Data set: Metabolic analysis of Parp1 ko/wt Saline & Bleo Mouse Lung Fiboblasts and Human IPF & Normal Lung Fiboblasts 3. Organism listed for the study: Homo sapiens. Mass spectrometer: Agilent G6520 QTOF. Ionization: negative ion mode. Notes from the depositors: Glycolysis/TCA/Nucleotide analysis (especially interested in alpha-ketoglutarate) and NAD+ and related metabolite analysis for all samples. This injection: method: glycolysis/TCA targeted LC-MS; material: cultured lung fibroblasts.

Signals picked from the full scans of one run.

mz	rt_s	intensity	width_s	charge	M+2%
313.079	143	3.0e3	39	-	-
285.221	143	2.3e3	28	-	-
420.108	145	4.5e3	34	-	-
473.216	146	8.2e3	37	1	-
151.056	146	2.3e3	18	-	-
223.027	147	3.8e3	30	-	-
223.028	153	3.9e3	13	-	-
239.062	154	5.0e3	38	-	-
93.034	154	2.9e3	19	-	-
121.029	155	3.8e4	20	1	-
123.044	156	9.0e4	20	1	-
199.076	156	1.8e4	11	1	3
281.052	156	3.2e3	14	-	-
409.310	157	1.5e4	10	1	9
421.139	158	3.7e3	43	1	39
684.595	158	2.2e3	11	1	28
218.033	158	2.1e3	9	-	-
293.054	158	1.8e3	14	-	-
119.036	159	2.1e5	151	1	-
996.010	159	1.8e5	61	1	4
966.995	159	1.8e4	90	1	5
727.992	159	1.4e4	27	1	-
939.999	159	1.3e4	17	1	3
896.015	159	5.3e3	29	1	-
827.985	159	4.8e3	27	1	-
581.957	159	3.8e3	20	-	-
682.588	159	3.1e3	11	1	-
768.527	159	2.9e3	5	1	32
715.972	159	2.4e3	13	-	-
794.547	159	2.3e3	7	1	52
828.567	159	2.1e3	8	-	-
371.103	159	2.0e3	7	-	-
171.137	159	1.8e3	17	-	-
955.972	160	3.8e5	26	1	32
982.996	160	1.4e4	62	1	5
737.530	160	5.4e3	17	1	-
1005.970	160	2.6e3	25	1	-
401.114	160	2.3e3	14	-	-
556.320	160	2.0e3	12	1	83
734.531	161	1.2e4	11	1	-
855.976	161	1.1e4	26	1	32
227.070	161	3.3e3	14	-	-
755.983	161	2.4e3	21	1	38
235.180	161	2.0e3	15	-	-
105.034	161	1.8e3	20	-	-
229.086	162	6.9e4	13	1	2
365.138	162	7.0e3	13	1	7
566.379	162	4.7e3	9	1	16
335.127	162	4.2e3	12	1	-
151.046	162	4.1e3	13	-	-
211.076	162	2.9e3	12	1	-
698.554	162	2.6e3	12	1	-
542.336	162	2.5e3	13	1	55
153.055	163	3.7e4	19	1	-
233.154	163	7.2e3	9	1	-
554.344	163	5.2e3	10	1	-
580.359	163	4.1e3	9	1	-
818.594	163	3.6e3	8	1	-
540.362	163	3.0e3	10	1	-
552.335	163	2.8e3	7	-	-
582.373	163	2.6e3	9	1	-
826.590	163	2.0e3	7	-	-
259.097	164	1.1e5	11	1	2
761.578	164	8.4e3	9	-	-
530.300	164	2.5e3	12	1	-
844.632	164	2.5e3	8	-	-
804.603	164	2.2e3	8	1	30
758.575	164	1.8e3	10	-	-
790.541	165	7.5e3	9	1	-
736.526	165	7.5e3	9	-	-
135.045	165	4.7e3	14	1	-
257.081	165	2.4e3	10	-	-
846.637	165	1.8e3	11	1	-
295.072	166	5.1e3	14	-	-
776.559	166	4.6e3	14	1	-
241.087	166	4.3e3	11	-	-
778.573	166	2.9e3	12	1	-
746.512	167	1.0e4	12	1	-
792.559	167	5.7e3	12	1	40
774.541	167	5.1e3	11	1	-
772.527	167	5.1e3	11	1	-
766.537	168	5.1e4	12	1	15
764.523	168	2.6e4	12	1	-
722.511	168	1.7e4	13	1	23
748.526	168	1.6e4	13	1	-
750.538	168	1.1e4	13	1	40
720.497	168	2.9e3	12	1	-
788.523	168	2.5e3	9	1	-
738.511	169	8.0e3	13	1	29
742.535	170	2.6e3	15	1	-
395.149	172	8.3e3	15	1	-
271.097	172	2.6e3	20	1	-
325.084	173	7.7e3	15	-	-
327.082	173	2.7e3	16	1	-
281.054	173	2.2e3	10	-	-
289.107	174	5.4e4	15	1	3
431.126	174	2.5e3	18	1	40
183.067	175	1.8e3	24	-	-
326.104	180	1.9e3	37	-	-
245.076	181	2.7e3	36	-	-
319.118	183	9.7e3	20	1	-
281.046	183	3.1e3	22	-	-
425.159	184	6.6e3	15	1	-
461.135	184	1.8e3	20	1	44
243.061	186	6.3e3	49	1	-
388.154	186	3.5e3	16	1	-
279.038	187	5.2e3	51	-	-
355.094	187	2.5e3	17	-	-
869.529	193	1.3e4	16	1	-
872.550	193	1.9e3	17	-	-
865.501	194	3.7e4	15	1	-
455.169	194	1.8e3	17	-	-
841.501	195	3.3e4	15	1	-
867.515	195	2.9e4	15	1	-
843.515	196	2.3e4	16	1	-
839.485	196	6.1e3	15	1	-
871.544	196	4.0e3	16	-	-
845.529	197	9.9e3	17	1	-
462.299	198	2.9e3	7	-	-
819.516	199	6.0e4	17	1	-
821.529	199	2.5e4	18	-	-
823.544	199	6.8e3	17	1	18
805.501	199	2.6e3	16	1	-
807.514	199	1.8e3	19	1	-
817.501	200	2.7e4	17	1	-
767.514	200	4.4e3	4	-	-
815.486	201	4.5e3	17	1	-
795.516	202	2.7e4	17	1	-
793.500	202	2.0e4	17	1	-
797.529	202	1.1e4	21	1	23
822.534	202	1.0e4	18	-	-
791.486	202	1.0e4	16	1	-
770.505	203	3.7e3	24	-	-
462.296	203	3.6e3	14	1	-
489.277	203	3.3e3	14	1	-
768.505	203	2.5e3	12	-	-
130.062	203	1.8e3	10	-	-
464.311	204	2.2e3	23	-	-
480.307	205	1.8e4	19	1	6
769.501	207	7.9e3	24	-	-
436.281	207	6.4e3	17	-	-
281.037	207	1.8e3	31	-	-
478.292	208	1.1e4	18	1	-
473.281	208	4.5e3	13	1	-
771.516	209	1.6e4	24	1	-
743.486	209	3.9e3	18	-	-
500.277	210	9.5e3	17	1	-
335.225	210	5.4e3	15	1	-
466.305	210	2.7e3	14	1	-
421.225	211	1.8e5	15	1	8
452.277	211	3.1e3	20	-	-
351.220	211	3.0e3	15	1	-
381.232	213	2.7e3	14	1	-
256.234	213	2.3e3	12	-	-
759.518	213	2.3e3	32	-	-
321.209	214	7.8e3	16	1	-
465.303	214	5.4e3	17	-	-
85.029	214	1.9e3	109	-	-
450.263	215	2.6e3	21	-	-
746.505	216	6.3e3	35	-	-
307.194	216	6.1e3	15	-	-
337.207	216	3.6e3	16	1	-
773.532	218	5.7e4	27	1	-
429.079	218	2.5e3	14	-	-
775.545	219	2.6e4	32	-	-
285.100	219	2.1e3	81	-	-
761.533	220	3.5e3	33	1	20
323.191	220	2.9e3	13	-	-
367.217	220	1.9e3	21	1	-
293.178	221	2.3e4	16	1	6
745.501	221	1.3e4	34	-	-
776.550	222	1.1e4	33	1	9
747.517	223	9.8e4	25	1	12
309.174	223	5.0e3	17	-	-
733.501	223	3.0e3	21	1	-
151.058	224	3.0e3	71	-	-
261.060	224	2.8e3	6	-	-
353.203	225	3.4e3	20	-	-
719.485	226	8.0e3	25	1	-
250.144	226	3.4e3	14	-	-
349.206	226	2.2e3	19	1	-
279.163	227	1.1e4	18	1	-
721.498	227	2.7e3	26	-	-
339.198	229	2.3e4	19	1	9
381.373	230	2.7e3	21	1	-
265.147	231	4.6e4	18	1	6
325.183	232	4.5e4	19	1	8
465.291	232	2.8e3	17	-	-
134.046	233	3.1e3	50	-	-
367.357	233	2.8e3	20	1	-
101.024	236	2.3e3	107	-	-
339.324	238	2.7e3	23	-	-
218.033	239	2.2e3	57	-	-
365.340	239	1.9e3	21	-	-
311.167	240	4.6e4	20	1	7
215.032	244	6.8e4	126	1	-
248.972	244	1.0e4	80	-	-
337.310	244	2.5e3	22	1	-
217.029	247	2.5e4	129	-	-
297.152	247	1.4e4	22	1	-
